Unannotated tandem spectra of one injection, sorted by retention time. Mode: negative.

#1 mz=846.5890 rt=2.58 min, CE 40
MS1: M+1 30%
strong (>30%): 279.2333 78.9590 283.2647 125.0013
medium (5-30%): 725.5129 281.2505 152.9968 726.5121 447.2886 134.9843 419.7733 221.1571 531.9378 238.8662 458.5004 110.9817 496.5339

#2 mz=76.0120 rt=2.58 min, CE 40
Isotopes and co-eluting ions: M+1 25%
strong (>30%): 76.0119
medium (5-30%): 66.6023

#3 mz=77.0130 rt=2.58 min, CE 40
strong (>30%): 59.9853 77.0130 59.9672
medium (5-30%): 61.9639

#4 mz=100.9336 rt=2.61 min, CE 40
strong (>30%): 100.9334
medium (5-30%): 85.9633 72.0237

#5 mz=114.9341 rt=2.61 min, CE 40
strong (>30%): 114.9341 97.9314
weak (<5%): 57.9502

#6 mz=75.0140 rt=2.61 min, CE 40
strong (>30%): 56.7841

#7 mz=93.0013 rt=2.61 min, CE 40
strong (>30%): 65.0396 74.9907 76.9878 73.0116
medium (5-30%): 93.0012

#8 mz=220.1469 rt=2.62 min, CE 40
strong (>30%): 220.1470 205.1236
medium (5-30%): 148.0530
weak (<5%): 55.0390 55.0469 55.0444 204.1162 177.1277

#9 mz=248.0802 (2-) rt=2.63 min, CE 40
strong (>30%): 248.0802 184.0019
medium (5-30%): 184.5042 119.0536 79.9574 176.9943
weak (<5%): 191.0105 177.9377 287.0391 66.2986 354.2606 179.2634 66.3345 82.1014 57.4687 65.2818 127.6580

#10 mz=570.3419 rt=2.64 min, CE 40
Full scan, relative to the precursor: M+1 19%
strong (>30%): 78.9591 304.2455 152.9962 225.1176 304.2793 269.2494 459.4000 172.1577 250.9554 391.1229

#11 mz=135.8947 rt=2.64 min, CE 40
strong (>30%): 135.8949 109.9421
medium (5-30%): 100.9257
weak (<5%): 64.0052

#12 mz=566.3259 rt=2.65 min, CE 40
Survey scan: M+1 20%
strong (>30%): 78.9591 341.2493 327.2343 566.3264 304.2529
medium (5-30%): 238.0849 283.2430 297.2588 224.0695 59.0135 242.0807 152.9954 281.2490 182.0598 168.0429 447.2602 353.6756 342.6964 54.0360

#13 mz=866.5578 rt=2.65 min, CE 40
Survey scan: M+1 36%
strong (>30%): 255.2336 78.9591
medium (5-30%): 327.2333 745.4830 341.2502 125.0008 152.9955 437.2731 747.9997 226.2324 283.2456 74.9825 114.0094 150.9899 101.8656 65.8863

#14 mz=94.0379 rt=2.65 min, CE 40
strong (>30%): 94.0380
medium (5-30%): 76.9701
weak (<5%): 66.0349 66.0429

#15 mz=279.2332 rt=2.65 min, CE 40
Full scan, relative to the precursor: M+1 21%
strong (>30%): 279.2333
weak (<5%): 69.8119 227.1011 170.2146

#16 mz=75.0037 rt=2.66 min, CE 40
strong (>30%): 75.0088

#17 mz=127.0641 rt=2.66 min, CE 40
strong (>30%): 127.0646 105.4064 53.4728 83.3146

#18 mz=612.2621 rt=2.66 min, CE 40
strong (>30%): 116.9286
medium (5-30%): 99.9260
weak (<5%): 181.1407

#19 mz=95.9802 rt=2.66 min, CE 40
strong (>30%): 77.9696 95.9805

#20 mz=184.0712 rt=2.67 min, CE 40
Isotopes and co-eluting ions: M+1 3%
strong (>30%): 140.0813 184.0713
weak (<5%): 83.0598 56.0138 138.0659

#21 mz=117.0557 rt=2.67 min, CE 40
strong (>30%): 99.9258
weak (<5%): 117.0562

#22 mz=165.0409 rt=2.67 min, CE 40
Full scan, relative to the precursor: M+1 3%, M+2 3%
strong (>30%): 149.0095
medium (5-30%): 165.0411 74.9907
weak (<5%): 147.0450 91.0221 121.0293 93.0012

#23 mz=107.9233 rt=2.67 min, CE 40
strong (>30%): 99.9259
medium (5-30%): 100.9259
weak (<5%): 107.9230

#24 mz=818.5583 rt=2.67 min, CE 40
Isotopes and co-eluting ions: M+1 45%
strong (>30%): 279.2333 255.2334 78.9591 125.0010
medium (5-30%): 697.4821 419.2567 152.9954 698.4918 756.5544 293.2492
weak (<5%): 179.0112 71.0138 221.1546 163.0164 741.5257 278.2271 671.4662 281.2497 304.2588 122.9848 253.2195 382.1516 137.0010

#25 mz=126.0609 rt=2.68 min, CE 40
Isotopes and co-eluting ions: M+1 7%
strong (>30%): 126.0604
medium (5-30%): 97.1328 118.9105 95.4748 92.8401

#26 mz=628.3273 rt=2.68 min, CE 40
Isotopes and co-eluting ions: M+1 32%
strong (>30%): 152.9959 78.9591 481.2379
medium (5-30%): 507.2489 125.0009 341.2503 304.2468 283.2456 96.9699 327.2333 98.9348 55.9679 228.7683 218.1758 55.9933

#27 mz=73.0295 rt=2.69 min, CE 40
strong (>30%): 73.0295
weak (<5%): 51.6050

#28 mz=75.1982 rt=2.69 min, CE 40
strong (>30%): 69.4301

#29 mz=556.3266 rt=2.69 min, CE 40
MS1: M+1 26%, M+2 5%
strong (>30%): 255.2338 78.9590 409.2339 152.9955
medium (5-30%): 180.0204 125.0011 361.3844 149.0092

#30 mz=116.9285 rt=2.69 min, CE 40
strong (>30%): 100.9259
weak (<5%): 85.0340 111.2980 81.3835 115.1834

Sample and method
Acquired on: Thermo Q Exactive HF-X Orbitrap
Method: negative ion data-dependent MS/MS
Run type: pooled QC
This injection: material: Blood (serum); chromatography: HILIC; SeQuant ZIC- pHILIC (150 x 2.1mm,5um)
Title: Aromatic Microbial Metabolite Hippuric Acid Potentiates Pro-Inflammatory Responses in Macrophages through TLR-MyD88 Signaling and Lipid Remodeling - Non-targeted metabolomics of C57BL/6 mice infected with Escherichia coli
